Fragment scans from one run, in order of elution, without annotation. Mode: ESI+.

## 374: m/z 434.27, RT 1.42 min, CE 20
<peaks>
155.02 / 100;
419.26 / 43;
421.28 / 24;
263.24 / 22;
119.09 / 20;
98.99 / 16;
95.09 / 13;
265.26 / 12;
417.25 / 11;
83.09 / 10;
135.09 / 9;
420.27 / 9;
135.12 / 8;
109.11 / 7;
121.10 / 7;
415.22 / 7;
418.25 / 6;
81.07 / 6;
264.24 / 6;
267.27 / 6
</peaks>

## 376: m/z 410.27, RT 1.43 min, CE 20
<peaks>
393.25 / 100;
155.02 / 93;
394.25 / 20;
239.24 / 18;
71.09 / 15;
95.09 / 12;
98.99 / 9;
85.11 / 8;
83.09 / 7;
81.07 / 6;
97.10 / 5;
109.11 / 5;
395.26 / 5;
69.07 / 4;
99.12 / 4;
126.03 / 4
</peaks>

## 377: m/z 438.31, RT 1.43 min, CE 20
<peaks>
155.02 / 100;
421.28 / 76;
419.27 / 24;
422.28 / 19;
265.26 / 15;
98.99 / 14;
95.09 / 12;
97.11 / 11;
71.09 / 10;
420.27 / 9;
267.27 / 9;
109.11 / 7;
111.12 / 6;
85.10 / 6;
123.12 / 5;
156.02 / 5;
83.09 / 5;
69.07 / 5;
247.25 / 4
</peaks>

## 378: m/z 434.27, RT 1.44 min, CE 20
<peaks>
155.02 / 100;
419.26 / 41;
421.28 / 25;
263.24 / 20;
119.09 / 18;
265.26 / 18;
417.25 / 14;
98.99 / 13;
95.09 / 13;
109.11 / 12;
81.07 / 9;
135.08 / 7;
420.27 / 7;
83.09 / 6;
123.12 / 6;
97.11 / 6;
247.25 / 6;
415.22 / 5;
67.06 / 5;
71.09 / 5
</peaks>

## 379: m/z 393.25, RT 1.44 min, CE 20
<peaks>
155.02 / 100;
98.99 / 25
</peaks>

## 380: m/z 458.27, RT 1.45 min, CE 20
<peaks>
287.24 / 100;
155.02 / 97;
441.25 / 75;
289.26 / 50
</peaks>

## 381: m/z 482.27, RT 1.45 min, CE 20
<peaks>
155.02 / 100;
311.24 / 63;
465.25 / 58;
93.07 / 50;
95.09 / 43;
121.11 / 43;
175.15 / 41
</peaks>

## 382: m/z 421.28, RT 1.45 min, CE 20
<peaks>
155.02 / 100;
171.14 / 50;
98.99 / 29
</peaks>

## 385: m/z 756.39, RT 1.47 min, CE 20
<peaks>
388.22 / 100;
288.24 / 83;
290.25 / 81;
271.21 / 35;
273.23 / 31;
389.23 / 25;
291.25 / 23
</peaks>

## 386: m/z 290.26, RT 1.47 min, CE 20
<peaks>
271.21 / 100;
253.20 / 94
</peaks>

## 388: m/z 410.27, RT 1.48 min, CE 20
<peaks>
155.02 / 100;
393.25 / 99;
394.25 / 21;
71.09 / 16;
95.09 / 14;
239.24 / 12;
98.99 / 11;
85.11 / 9;
109.11 / 9;
81.07 / 7;
97.11 / 6;
123.12 / 6;
83.09 / 6;
156.02 / 4;
395.25 / 3;
69.07 / 3;
99.12 / 3;
240.25 / 2;
67.06 / 2;
410.27 / 2;
221.23 / 2;
110.11 / 2
</peaks>

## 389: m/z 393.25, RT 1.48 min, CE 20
<peaks>
155.02 / 100;
379.27 / 17;
95.09 / 16
</peaks>

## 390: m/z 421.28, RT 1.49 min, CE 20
<peaks>
155.02 / 100;
171.14 / 35;
98.99 / 23;
83.09 / 14
</peaks>

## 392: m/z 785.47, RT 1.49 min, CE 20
<peaks>
393.25 / 100;
394.25 / 25;
155.02 / 20;
785.48 / 18
</peaks>

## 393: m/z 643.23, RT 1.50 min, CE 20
<peaks>
250.99 / 100;
393.25 / 61
</peaks>

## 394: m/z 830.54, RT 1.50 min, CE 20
<peaks>
410.27 / 100;
438.30 / 72;
393.25 / 68;
421.28 / 56;
419.26 / 50;
436.29 / 42;
394.25 / 22;
811.50 / 19;
155.01 / 18
</peaks>

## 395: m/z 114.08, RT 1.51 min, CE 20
<peaks>
70.07 / 100;
114.07 / 99
</peaks>

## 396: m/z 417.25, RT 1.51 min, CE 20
<peaks>
155.02 / 100
</peaks>

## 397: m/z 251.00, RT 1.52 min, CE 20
<peaks>
223.98 / 100
</peaks>

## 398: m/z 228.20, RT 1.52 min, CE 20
<peaks>
95.09 / 100
</peaks>

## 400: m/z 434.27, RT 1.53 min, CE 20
<peaks>
155.02 / 100;
419.26 / 32;
263.24 / 21;
421.28 / 20;
119.09 / 15;
417.25 / 14;
95.09 / 13;
265.26 / 12;
98.99 / 11;
420.27 / 9;
97.11 / 9;
81.07 / 8;
123.12 / 8;
121.11 / 6;
109.11 / 6;
245.23 / 6;
264.25 / 5;
83.09 / 5;
135.12 / 5;
415.22 / 5;
267.27 / 4;
247.25 / 4
</peaks>

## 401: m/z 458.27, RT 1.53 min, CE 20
<peaks>
441.25 / 100;
155.02 / 84;
287.24 / 80;
269.23 / 43;
135.12 / 37;
203.19 / 36
</peaks>

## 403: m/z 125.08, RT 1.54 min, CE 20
<peaks>
125.08 / 100
</peaks>

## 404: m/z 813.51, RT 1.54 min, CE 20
<peaks>
393.25 / 100;
155.02 / 69;
421.28 / 61
</peaks>

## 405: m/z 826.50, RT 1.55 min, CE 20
<peaks>
393.25 / 100;
410.27 / 90;
434.28 / 82;
436.29 / 71;
419.26 / 67;
417.25 / 46;
438.30 / 43;
421.28 / 39;
415.22 / 26
</peaks>

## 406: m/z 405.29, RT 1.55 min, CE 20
<peaks>
155.02 / 100;
391.23 / 63
</peaks>

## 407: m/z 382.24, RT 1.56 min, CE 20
<peaks>
155.02 / 100;
365.21 / 67
</peaks>

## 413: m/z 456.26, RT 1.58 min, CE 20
<peaks>
287.24 / 100;
441.25 / 88;
155.02 / 70;
285.23 / 52
</peaks>

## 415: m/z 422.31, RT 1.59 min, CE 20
<peaks>
155.02 / 100;
171.14 / 20;
98.99 / 20;
83.09 / 16
</peaks>

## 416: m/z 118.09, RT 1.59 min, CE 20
<peaks>
72.08 / 100
</peaks>

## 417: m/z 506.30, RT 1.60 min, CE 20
<peaks>
86.06 / 100;
114.07 / 40
</peaks>

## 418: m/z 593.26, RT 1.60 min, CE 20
<peaks>
206.05 / 100;
223.08 / 45
</peaks>

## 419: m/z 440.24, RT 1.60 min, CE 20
<peaks>
155.02 / 100;
421.28 / 69;
422.28 / 22;
95.09 / 19;
285.23 / 14;
81.07 / 13;
71.09 / 13;
83.09 / 12
</peaks>

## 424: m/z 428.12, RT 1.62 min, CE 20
<peaks>
206.05 / 100;
223.08 / 61
</peaks>

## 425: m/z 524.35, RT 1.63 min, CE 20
<peaks>
86.06 / 100;
463.24 / 27;
287.21 / 17;
464.24 / 11;
341.31 / 10;
114.07 / 8
</peaks>

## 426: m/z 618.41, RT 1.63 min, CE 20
<peaks>
618.41 / 100
</peaks>

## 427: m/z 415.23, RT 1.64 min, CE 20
<peaks>
119.09 / 100;
155.02 / 75
</peaks>

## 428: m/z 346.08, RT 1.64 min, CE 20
<peaks>
266.12 / 100;
346.08 / 50
</peaks>

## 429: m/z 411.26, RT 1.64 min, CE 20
<peaks>
393.25 / 100;
155.02 / 97;
394.25 / 25;
98.99 / 15;
95.09 / 14;
239.24 / 14;
71.09 / 14;
85.11 / 10;
83.09 / 7;
109.11 / 7;
123.12 / 7;
81.07 / 7;
395.25 / 5;
97.11 / 5;
156.02 / 4
</peaks>

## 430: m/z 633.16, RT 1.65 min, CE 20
<peaks>
223.08 / 100;
206.05 / 73;
428.13 / 16
</peaks>

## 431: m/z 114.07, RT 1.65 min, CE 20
<peaks>
114.07 / 100
</peaks>

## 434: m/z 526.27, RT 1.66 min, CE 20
<peaks>
86.06 / 100;
463.24 / 65;
287.21 / 34;
464.24 / 14;
341.31 / 9;
114.07 / 8;
288.21 / 7
</peaks>

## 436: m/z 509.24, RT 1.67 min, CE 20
<peaks>
86.06 / 100;
72.05 / 24
</peaks>

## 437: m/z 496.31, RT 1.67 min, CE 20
<peaks>
86.06 / 100
</peaks>

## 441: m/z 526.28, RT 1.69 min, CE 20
<peaks>
86.06 / 100;
463.24 / 79;
287.21 / 68;
464.24 / 23;
288.21 / 13;
114.07 / 9;
341.31 / 8;
191.11 / 8;
87.07 / 7
</peaks>

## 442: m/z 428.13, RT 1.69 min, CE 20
<peaks>
206.05 / 100;
223.08 / 43;
119.09 / 18
</peaks>

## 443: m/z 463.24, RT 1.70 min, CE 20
<peaks>
287.21 / 100;
191.11 / 53;
463.24 / 53
</peaks>

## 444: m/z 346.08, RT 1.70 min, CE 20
<peaks>
266.12 / 100;
346.08 / 54
</peaks>

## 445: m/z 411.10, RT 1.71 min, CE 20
<peaks>
155.02 / 100;
393.25 / 100;
394.25 / 29;
71.09 / 20;
239.24 / 16;
95.09 / 15;
98.99 / 13;
85.11 / 12;
109.11 / 12;
81.07 / 11
</peaks>

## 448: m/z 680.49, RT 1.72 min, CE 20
<peaks>
663.46 / 100;
664.47 / 49;
607.40 / 24;
665.47 / 12;
608.40 / 9;
551.34 / 6;
251.00 / 4
</peaks>

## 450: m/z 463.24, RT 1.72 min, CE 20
<peaks>
287.21 / 100;
463.24 / 48;
191.11 / 40;
205.13 / 38
</peaks>

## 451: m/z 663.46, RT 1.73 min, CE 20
<peaks>
663.46 / 100;
607.40 / 39
</peaks>

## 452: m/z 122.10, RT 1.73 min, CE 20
<peaks>
122.10 / 100
</peaks>

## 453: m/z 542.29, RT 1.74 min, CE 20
<peaks>
462.33 / 100;
86.06 / 55;
151.08 / 51
</peaks>

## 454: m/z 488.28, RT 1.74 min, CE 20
<peaks>
357.29 / 100;
471.25 / 76;
473.33 / 64;
355.27 / 61;
453.24 / 53
</peaks>

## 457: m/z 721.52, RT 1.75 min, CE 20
<peaks>
663.46 / 100;
721.52 / 57;
664.47 / 48;
607.40 / 16;
665.47 / 10
</peaks>

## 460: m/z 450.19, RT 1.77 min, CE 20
<peaks>
197.09 / 100
</peaks>

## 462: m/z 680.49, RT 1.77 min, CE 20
<peaks>
663.46 / 100;
664.47 / 52;
607.40 / 21;
665.47 / 12;
608.40 / 8;
551.34 / 4;
680.49 / 3;
666.47 / 2;
609.41 / 2;
552.34 / 2
</peaks>

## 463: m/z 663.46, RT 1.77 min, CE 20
<peaks>
663.46 / 100;
607.40 / 43;
608.41 / 18;
551.34 / 16;
552.34 / 5;
495.28 / 5;
609.41 / 4;
369.36 / 2
</peaks>

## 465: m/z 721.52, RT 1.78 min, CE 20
<peaks>
663.46 / 100;
664.47 / 43;
721.52 / 41;
607.40 / 13;
665.47 / 10;
608.40 / 7
</peaks>

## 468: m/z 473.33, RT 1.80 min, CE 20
<peaks>
361.20 / 100;
473.33 / 92;
417.26 / 68;
457.30 / 53;
401.24 / 33
</peaks>

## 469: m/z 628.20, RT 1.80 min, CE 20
<peaks>
371.11 / 100;
355.08 / 55;
372.11 / 38;
445.13 / 24;
223.07 / 24;
373.10 / 20;
356.08 / 16;
297.09 / 16;
357.08 / 13;
446.13 / 12;
101.10 / 12;
89.06 / 11;
429.10 / 11;
628.20 / 9;
103.08 / 8;
299.07 / 8;
281.06 / 7;
447.13 / 7;
224.07 / 7
</peaks>

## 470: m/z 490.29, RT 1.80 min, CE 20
<peaks>
473.33 / 100;
417.26 / 50;
474.33 / 36;
361.20 / 23;
357.29 / 22;
483.86 / 10;
89.06 / 10;
418.26 / 10;
101.10 / 9;
362.20 / 8;
358.29 / 7;
159.14 / 7;
133.09 / 6;
115.12 / 6
</peaks>

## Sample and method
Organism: Homo sapiens
MS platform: Bruker Impact II QqTOF
Study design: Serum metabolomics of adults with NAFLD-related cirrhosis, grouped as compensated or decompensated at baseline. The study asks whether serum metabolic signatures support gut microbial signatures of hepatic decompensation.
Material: serum
Clinical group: compensated NAFLD-related cirrhosis
Method: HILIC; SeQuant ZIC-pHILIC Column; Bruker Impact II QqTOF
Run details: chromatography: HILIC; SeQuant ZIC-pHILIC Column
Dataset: Cirrhosis-related metabolomics study
